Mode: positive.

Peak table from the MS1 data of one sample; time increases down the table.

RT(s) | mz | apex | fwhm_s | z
780 | 503.246 | 3.3e1 | 7 | -
780 | 142.995 | 1.6e1 | 7 | -
780 | 101.070 | 1.4e1 | 5 | -
780 | 158.964 | 3.1e1 | 8 | -
780 | 223.983 | 2.7e1 | 8 | -
781 | 622.336 | 5.2e1 | 5 | 1
781 | 873.435 | 2.6e1 | 5 | -
782 | 588.329 | 7.8e1 | 7 | -
782 | 139.992 | 7.0e1 | 40 | -
782 | 113.018 | 2.7e1 | 12 | -
782 | 711.419 | 2.6e1 | 4 | -
782 | 145.954 | 1.8e1 | 8 | -
782 | 896.428 | 1.5e1 | 5 | -
782 | 303.678 | 4.8e1 | 5 | -
782 | 128.951 | 1.5e1 | 7 | -
783 | 112.522 | 2.9e1 | 22 | -
784 | 182.962 | 3.9e1 | 8 | -
784 | 117.964 | 1.5e1 | 13 | -
784 | 141.960 | 2.8e1 | 6 | -
784 | 890.451 | 1.5e1 | 2 | -
785 | 241.882 | 2.0e1 | 3 | -
785 | 184.984 | 5.1e1 | 5 | -
785 | 140.958 | 1.4e1 | 2 | -
786 | 141.965 | 3.7e1 | 7 | -
786 | 110.022 | 2.9e1 | 24 | -
787 | 140.993 | 3.2e1 | 4 | -
787 | 154.968 | 1.6e1 | 5 | -
787 | 261.215 | 1.8e1 | 8 | -
787 | 137.968 | 1.8e1 | 7 | -
788 | 895.430 | 2.1e1 | 6 | -
788 | 465.200 | 1.6e1 | 3 | -
788 | 749.359 | 1.6e1 | 4 | -
788 | 113.022 | 2.7e1 | 6 | -
788 | 145.958 | 2.6e1 | 5 | -
788 | 524.263 | 1.7e1 | 8 | -
790 | 184.984 | 3.9e1 | 3 | -
790 | 158.961 | 2.1e1 | 4 | -
790 | 489.129 | 1.5e1 | 4 | -
791 | 531.348 | 1.6e1 | 4 | -
791 | 140.998 | 3.0e1 | 7 | -
792 | 184.987 | 4.8e1 | 6 | -
792 | 241.883 | 2.4e1 | 9 | -
792 | 101.079 | 1.6e1 | 10 | -
792 | 156.989 | 1.4e1 | 4 | -
793 | 115.968 | 3.5e1 | 12 | -
793 | 113.019 | 2.6e1 | 13 | -
793 | 488.144 | 1.5e1 | 2 | -
793 | 338.265 | 7.2e1 | 9 | -
793 | 263.228 | 3.6e1 | 15 | -
793 | 223.991 | 2.3e1 | 7 | -
794 | 457.212 | 7.0e1 | 9 | 1
794 | 436.233 | 1.6e1 | 3 | -
795 | 142.993 | 1.8e1 | 9 | -
796 | 491.146 | 4.6e1 | 9 | -
796 | 141.986 | 3.1e1 | 4 | -
796 | 489.149 | 1.5e1 | 6 | -
797 | 263.235 | 3.5e1 | 8 | -
797 | 112.523 | 2.4e1 | 5 | -
797 | 158.966 | 3.5e1 | 6 | -
799 | 223.985 | 2.5e1 | 8 | -
799 | 145.955 | 1.9e1 | 5 | -
801 | 139.990 | 7.6e1 | 6 | -
802 | 435.226 | 3.2e1 | 6 | -
802 | 113.967 | 2.6e1 | 8 | -
802 | 182.964 | 3.9e1 | 8 | -
803 | 335.246 | 7.7e1 | 8 | -
803 | 184.985 | 5.7e1 | 18 | -
803 | 243.882 | 2.6e1 | 5 | -
803 | 869.427 | 1.6e1 | 5 | -
803 | 261.215 | 3.2e1 | 6 | -
803 | 112.520 | 2.9e1 | 8 | -
803 | 145.960 | 1.9e1 | 3 | -
803 | 461.254 | 1.7e1 | 3 | -
804 | 349.187 | 1.4e1 | 5 | -
805 | 633.379 | 3.7e1 | 5 | -
805 | 158.007 | 1.5e1 | 7 | -
805 | 336.314 | 7.4e1 | 4 | -
805 | 435.234 | 2.6e1 | 10 | -
805 | 101.076 | 1.8e1 | 14 | -
806 | 142.992 | 1.7e1 | 4 | -
806 | 154.972 | 1.6e1 | 6 | -
807 | 615.366 | 7.2e1 | 6 | -
807 | 632.363 | 3.9e1 | 15 | -
807 | 633.370 | 3.7e1 | 4 | -
807 | 484.252 | 2.5e1 | 5 | -
808 | 339.281 | 1.9e1 | 3 | -
808 | 448.231 | 4.2e1 | 3 | -
809 | 302.968 | 5.8e1 | 5 | -
809 | 524.339 | 4.2e1 | 5 | -
809 | 158.963 | 1.9e1 | 6 | -
809 | 510.264 | 5.8e1 | 6 | -
809 | 140.997 | 3.1e1 | 12 | -
809 | 241.882 | 1.9e1 | 3 | -
810 | 991.480 | 5.5e1 | 8 | -
810 | 304.965 | 3.2e1 | 4 | -
810 | 484.245 | 2.1e1 | 6 | -
810 | 655.357 | 2.0e1 | 11 | -
810 | 665.356 | 1.6e1 | 6 | -
810 | 525.355 | 1.5e1 | 2 | -
810 | 483.104 | 1.4e1 | 8 | -
810 | 111.128 | 1.4e1 | 5 | -
810 | 565.173 | 4.1e1 | 5 | -
810 | 271.091 | 2.5e1 | 6 | -
810 | 269.094 | 1.8e1 | 5 | -
811 | 474.240 | 5.4e1 | 8 | -
811 | 616.368 | 4.7e1 | 10 | -
811 | 531.233 | 8.4e1 | 7 | -
811 | 270.090 | 6.0e1 | 13 | -
811 | 338.270 | 5.2e1 | 4 | -
811 | 271.085 | 3.2e1 | 12 | -
811 | 313.250 | 3.1e1 | 5 | -
811 | 112.521 | 2.7e1 | 7 | -
811 | 524.203 | 2.2e1 | 7 | -
812 | 966.458 | 5.2e1 | 9 | -
812 | 532.246 | 2.8e1 | 3 | -
812 | 291.596 | 2.2e1 | 10 | -
812 | 615.371 | 6.4e1 | 7 | -
812 | 537.160 | 4.4e1 | 12 | -
812 | 893.423 | 2.6e1 | 6 | -
812 | 113.969 | 2.4e1 | 7 | -
812 | 711.150 | 2.3e1 | 3 | -
812 | 993.496 | 1.7e1 | 4 | -
812 | 1045.408 | 1.4e1 | 2 | -
813 | 615.361 | 7.2e1 | 7 | -
813 | 448.237 | 6.5e1 | 8 | -
813 | 290.602 | 5.3e1 | 7 | 2
813 | 616.375 | 5.2e1 | 6 | 1
813 | 540.158 | 4.6e1 | 13 | -
813 | 511.202 | 4.3e1 | 3 | -
813 | 917.445 | 3.3e1 | 9 | -
813 | 1021.368 | 3.3e1 | 6 | 1
813 | 536.157 | 2.8e1 | 8 | -
813 | 541.163 | 6.6e1 | 6 | -
813 | 567.170 | 1.4e1 | 3 | -
814 | 633.372 | 5.2e1 | 5 | 1
814 | 529.354 | 3.0e1 | 6 | -
814 | 599.373 | 2.7e1 | 5 | -
814 | 542.153 | 2.3e1 | 3 | -
814 | 894.423 | 2.0e1 | 5 | -
814 | 115.968 | 2.5e1 | 8 | -
814 | 145.955 | 2.4e1 | 7 | -
814 | 579.165 | 1.6e1 | 4 | -
814 | 948.461 | 1.5e1 | 7 | -
815 | 141.988 | 3.1e1 | 11 | -
815 | 158.964 | 1.7e1 | 4 | -
815 | 101.075 | 1.6e1 | 7 | -
815 | 600.370 | 2.8e1 | 4 | -
815 | 492.258 | 2.7e1 | 3 | -
815 | 474.238 | 2.4e1 | 4 | -
817 | 110.021 | 2.7e1 | 11 | -
819 | 457.216 | 4.3e1 | 4 | -
819 | 115.972 | 2.7e1 | 6 | -
819 | 335.242 | 1.7e1 | 4 | -
819 | 435.232 | 3.7e1 | 12 | -
819 | 243.877 | 2.3e1 | 3 | -
820 | 600.385 | 2.5e1 | 7 | -
820 | 493.151 | 1.5e1 | 6 | -
821 | 113.020 | 3.0e1 | 43 | -
822 | 184.985 | 5.9e1 | 7 | -
822 | 517.150 | 1.5e1 | 7 | -
822 | 616.362 | 3.0e1 | 5 | -
823 | 418.232 | 5.0e1 | 5 | -
823 | 333.124 | 3.3e1 | 4 | -
823 | 165.990 | 1.9e1 | 8 | -
824 | 263.233 | 4.9e1 | 5 | -
824 | 269.964 | 1.9e1 | 4 | -
824 | 632.366 | 1.8e1 | 5 | -
824 | 607.216 | 6.8e1 | 6 | -
824 | 457.210 | 6.1e1 | 11 | -
825 | 263.229 | 5.1e1 | 5 | -
825 | 311.250 | 4.8e1 | 3 | -
825 | 319.285 | 2.7e1 | 5 | -
825 | 245.225 | 2.0e1 | 5 | -
825 | 154.970 | 1.8e1 | 4 | -
825 | 139.992 | 8.1e1 | 26 | -
825 | 443.237 | 4.8e1 | 12 | -
825 | 482.299 | 4.4e1 | 3 | -
825 | 113.969 | 2.3e1 | 5 | -
825 | 461.228 | 2.1e1 | 5 | -
826 | 615.372 | 4.3e1 | 3 | -
826 | 747.380 | 4.2e1 | 7 | 1
826 | 563.358 | 3.5e1 | 6 | -
826 | 100.018 | 1.8e1 | 23 | -
826 | 117.964 | 1.7e1 | 4 | -
827 | 335.249 | 4.5e1 | 7 | -
827 | 140.998 | 4.2e1 | 15 | -
827 | 182.963 | 3.7e1 | 4 | -
827 | 618.371 | 1.5e1 | 4 | -
828 | 742.421 | 2.3e1 | 5 | -
829 | 245.220 | 1.7e1 | 4 | -
829 | 184.984 | 5.8e1 | 5 | -
829 | 269.963 | 1.8e1 | 4 | -
830 | 615.362 | 3.6e1 | 6 | -
830 | 115.970 | 3.4e1 | 31 | -
830 | 243.884 | 3.2e1 | 4 | -
830 | 311.244 | 3.2e1 | 8 | -
830 | 493.125 | 1.6e1 | 5 | -
830 | 491.142 | 3.3e1 | 6 | -
831 | 145.961 | 2.2e1 | 9 | -
831 | 263.226 | 4.2e1 | 4 | -
832 | 143.964 | 5.3e1 | 56 | -
832 | 418.223 | 3.6e1 | 6 | -
833 | 101.014 | 1.5e1 | 6 | -
833 | 140.960 | 1.4e1 | 4 | -
833 | 599.375 | 3.6e1 | 3 | -
833 | 110.023 | 2.5e1 | 16 | -
833 | 101.076 | 2.4e1 | 15 | -
833 | 145.955 | 2.3e1 | 7 | -
834 | 165.986 | 1.8e1 | 8 | -
834 | 113.969 | 1.6e1 | 13 | -
834 | 223.985 | 2.8e1 | 11 | -
835 | 489.130 | 1.5e1 | 5 | -
837 | 491.135 | 2.6e1 | 4 | -
837 | 165.992 | 2.0e1 | 9 | -
838 | 284.900 | 1.8e1 | 6 | -
839 | 241.876 | 2.2e1 | 6 | -
839 | 581.362 | 1.9e1 | 4 | -
839 | 365.234 | 1.5e1 | 4 | -
840 | 615.365 | 7.9e1 | 6 | -
840 | 186.983 | 3.5e1 | 14 | -
840 | 649.361 | 3.0e1 | 6 | -
840 | 597.354 | 2.1e1 | 3 | -
840 | 101.072 | 1.6e1 | 3 | -
840 | 634.368 | 4.3e1 | 3 | -
840 | 383.248 | 3.0e1 | 5 | -
840 | 317.203 | 2.8e1 | 5 | -
840 | 145.960 | 2.8e1 | 3 | -
840 | 243.877 | 2.6e1 | 4 | -
840 | 632.372 | 1.9e1 | 5 | -
840 | 665.358 | 1.9e1 | 3 | -
840 | 619.381 | 1.8e1 | 3 | -
841 | 383.239 | 3.5e1 | 5 | -
841 | 140.997 | 4.7e1 | 9 | -
841 | 223.987 | 2.9e1 | 3 | -
843 | 137.971 | 1.5e1 | 4 | -
843 | 138.983 | 1.5e1 | 7 | -
844 | 337.264 | 6.9e1 | 4 | -
844 | 355.271 | 3.1e1 | 5 | -
844 | 142.992 | 2.3e1 | 9 | -
844 | 313.897 | 1.6e1 | 9 | -
844 | 263.231 | 7.3e1 | 7 | 1
844 | 143.963 | 5.5e1 | 10 | -
844 | 245.224 | 2.1e1 | 6 | -
845 | 158.962 | 1.6e1 | 6 | -
845 | 110.022 | 3.0e1 | 22 | -
846 | 487.325 | 1.4e1 | 7 | -
846 | 142.989 | 1.4e1 | 4 | -
847 | 182.962 | 3.6e1 | 11 | -
847 | 397.357 | 2.4e1 | 4 | -
847 | 353.307 | 5.6e1 | 6 | -
848 | 332.136 | 6.3e1 | 5 | -
848 | 417.222 | 7.9e1 | 10 | -
848 | 639.359 | 5.0e1 | 5 | -
848 | 223.164 | 4.5e1 | 4 | -
848 | 235.167 | 3.5e1 | 3 | -
848 | 602.392 | 2.2e1 | 4 | -
848 | 456.186 | 1.9e1 | 5 | -
848 | 343.130 | 1.6e1 | 4 | -
849 | 655.350 | 8.1e1 | 5 | -
849 | 947.447 | 3.8e1 | 4 | -
849 | 949.448 | 3.7e1 | 3 | 1
849 | 633.385 | 2.7e1 | 8 | -
849 | 137.134 | 2.2e1 | 4 | -
849 | 717.270 | 1.6e1 | 3 | -
849 | 181.120 | 1.5e1 | 3 | -
849 | 493.133 | 1.5e1 | 5 | -
849 | 639.353 | 6.0e1 | 6 | -
849 | 309.091 | 4.3e1 | 6 | -
849 | 109.106 | 3.7e1 | 4 | -
849 | 320.248 | 3.2e1 | 4 | 1
849 | 567.305 | 1.5e1 | 3 | 1
849 | 205.156 | 1.5e1 | 5 | -
849 | 817.360 | 1.4e1 | 3 | -
850 | 243.206 | 6.0e1 | 5 | -
850 | 182.959 | 3.7e1 | 11 | -
850 | 123.120 | 3.5e1 | 5 | -
850 | 613.181 | 1.9e1 | 5 | -
850 | 433.053 | 1.7e1 | 5 | -
850 | 184.982 | 3.8e1 | 4 | -
850 | 537.167 | 2.9e1 | 4 | -
851 | 814.342 | 1.5e1 | 4 | -
852 | 165.988 | 1.5e1 | 7 | -
852 | 693.423 | 1.5e1 | 4 | -
852 | 735.403 | 4.2e1 | 5 | -
852 | 742.457 | 1.8e1 | 5 | -
853 | 112.522 | 3.4e1 | 44 | -
853 | 335.243 | 3.4e1 | 4 | -
853 | 457.219 | 1.9e1 | 5 | -
853 | 291.103 | 1.5e1 | 4 | -
853 | 631.370 | 2.4e1 | 5 | -
854 | 625.287 | 2.8e1 | 4 | 2
854 | 749.375 | 1.5e1 | 4 | -
854 | 672.376 | 4.2e1 | 2 | -
854 | 550.389 | 3.7e1 | 4 | -
854 | 665.370 | 3.1e1 | 7 | -
855 | 578.170 | 3.6e1 | 5 | -
855 | 536.151 | 3.4e1 | 5 | -
855 | 466.404 | 2.2e1 | 6 | -
855 | 353.308 | 1.8e1 | 4 | -
855 | 101.079 | 1.7e1 | 12 | -
856 | 649.371 | 5.5e1 | 6 | 1
856 | 632.365 | 3.5e1 | 7 | -
856 | 158.963 | 1.5e1 | 7 | -
857 | 352.305 | 7.0e1 | 3 | -
857 | 269.089 | 2.9e1 | 4 | -
857 | 417.227 | 5.3e1 | 4 | -
857 | 233.152 | 2.6e1 | 5 | -
857 | 579.352 | 2.6e1 | 4 | -
858 | 597.363 | 7.1e1 | 4 | -
858 | 245.219 | 6.7e1 | 5 | -
858 | 893.399 | 6.3e1 | 3 | 1
858 | 181.120 | 4.2e1 | 5 | -
858 | 632.558 | 1.5e1 | 4 | -
858 | 597.352 | 6.5e1 | 5 | -
858 | 181.124 | 5.0e1 | 6 | -
858 | 140.998 | 4.6e1 | 31 | -
858 | 365.236 | 4.2e1 | 4 | -
858 | 578.151 | 4.1e1 | 2 | -
858 | 563.345 | 2.5e1 | 3 | -
858 | 141.956 | 1.7e1 | 6 | -
859 | 317.200 | 6.0e1 | 7 | -
859 | 167.107 | 5.7e1 | 5 | -
859 | 655.361 | 5.0e1 | 8 | -
859 | 649.358 | 4.2e1 | 8 | -
859 | 642.419 | 2.2e1 | 4 | -
859 | 968.478 | 1.8e1 | 3 | -
859 | 620.077 | 1.4e1 | 4 | -
859 | 543.157 | 4.2e1 | 14 | -
859 | 299.191 | 2.8e1 | 3 | -
859 | 528.305 | 2.1e1 | 5 | -
859 | 514.278 | 2.1e1 | 4 | -
860 | 639.359 | 4.1e1 | 4 | -
860 | 141.987 | 3.9e1 | 5 | -
860 | 685.078 | 3.0e1 | 7 | -
860 | 1505.575 | 2.9e1 | 5 | -
860 | 1018.382 | 2.8e1 | 11 | -
860 | 521.187 | 2.4e1 | 8 | -
861 | 291.599 | 4.3e1 | 2 | -
861 | 271.590 | 3.4e1 | 9 | -
861 | 243.874 | 2.1e1 | 3 | -
861 | 100.019 | 1.4e1 | 6 | -
862 | 1506.620 | 3.1e1 | 4 | -
862 | 1027.371 | 1.8e1 | 5 | -
862 | 1019.383 | 5.9e1 | 8 | -
862 | 269.093 | 4.0e1 | 5 | -
862 | 917.447 | 3.1e1 | 9 | -
862 | 701.431 | 1.7e1 | 5 | -
863 | 639.083 | 5.1e1 | 15 | -
863 | 493.186 | 3.7e1 | 7 | -
863 | 1009.403 | 3.3e1 | 6 | -
863 | 291.099 | 3.1e1 | 11 | -
863 | 540.653 | 2.5e1 | 4 | -
863 | 781.756 | 2.0e1 | 10 | -
863 | 482.435 | 1.9e1 | 7 | -
863 | 779.273 | 1.8e1 | 4 | -
863 | 578.161 | 7.3e1 | 11 | -
863 | 512.199 | 6.7e1 | 6 | -
863 | 1024.374 | 5.4e1 | 11 | -
863 | 782.267 | 2.4e1 | 5 | -
863 | 268.590 | 1.7e1 | 5 | -
863 | 620.549 | 1.4e1 | 3 | -
864 | 503.192 | 6.8e1 | 13 | -
864 | 1503.591 | 5.7e1 | 6 | -
864 | 112.524 | 2.6e1 | 8 | -
864 | 687.085 | 2.0e1 | 10 | -
864 | 536.160 | 4.8e1 | 10 | -
864 | 223.984 | 2.2e1 | 10 | -
864 | 607.124 | 1.8e1 | 4 | -
864 | 142.994 | 1.7e1 | 9 | -
864 | 918.449 | 1.7e1 | 6 | -
864 | 808.238 | 1.7e1 | 3 | -
865 | 433.218 | 4.2e1 | 13 | -
865 | 512.702 | 3.6e1 | 6 | -
865 | 539.659 | 2.8e1 | 10 | -
865 | 243.879 | 2.4e1 | 5 | -
865 | 781.259 | 4.1e1 | 6 | -
865 | 1020.392 | 3.1e1 | 5 | -
865 | 1025.387 | 2.9e1 | 7 | -
866 | 115.970 | 2.4e1 | 17 | -
866 | 781.777 | 2.3e1 | 5 | -
866 | 779.262 | 1.6e1 | 6 | -
866 | 269.588 | 1.5e1 | 3 | -
866 | 616.377 | 6.2e1 | 5 | -
866 | 989.441 | 5.1e1 | 11 | -
866 | 1009.421 | 2.7e1 | 3 | -
866 | 641.079 | 2.5e1 | 2 | -
866 | 640.077 | 2.5e1 | 10 | -
866 | 601.392 | 1.7e1 | 5 | -
867 | 633.374 | 6.4e1 | 5 | -
867 | 540.658 | 2.8e1 | 7 | -
867 | 731.370 | 1.6e1 | 7 | -
867 | 284.898 | 1.4e1 | 4 | -
867 | 271.584 | 3.6e1 | 3 | -
867 | 501.190 | 2.2e1 | 6 | -
867 | 338.323 | 1.7e1 | 7 | -
868 | 512.202 | 5.6e1 | 5 | -
868 | 521.193 | 2.0e1 | 6 | -
868 | 639.356 | 2.0e1 | 6 | -
869 | 243.883 | 3.0e1 | 4 | -
869 | 367.170 | 2.4e1 | 5 | -
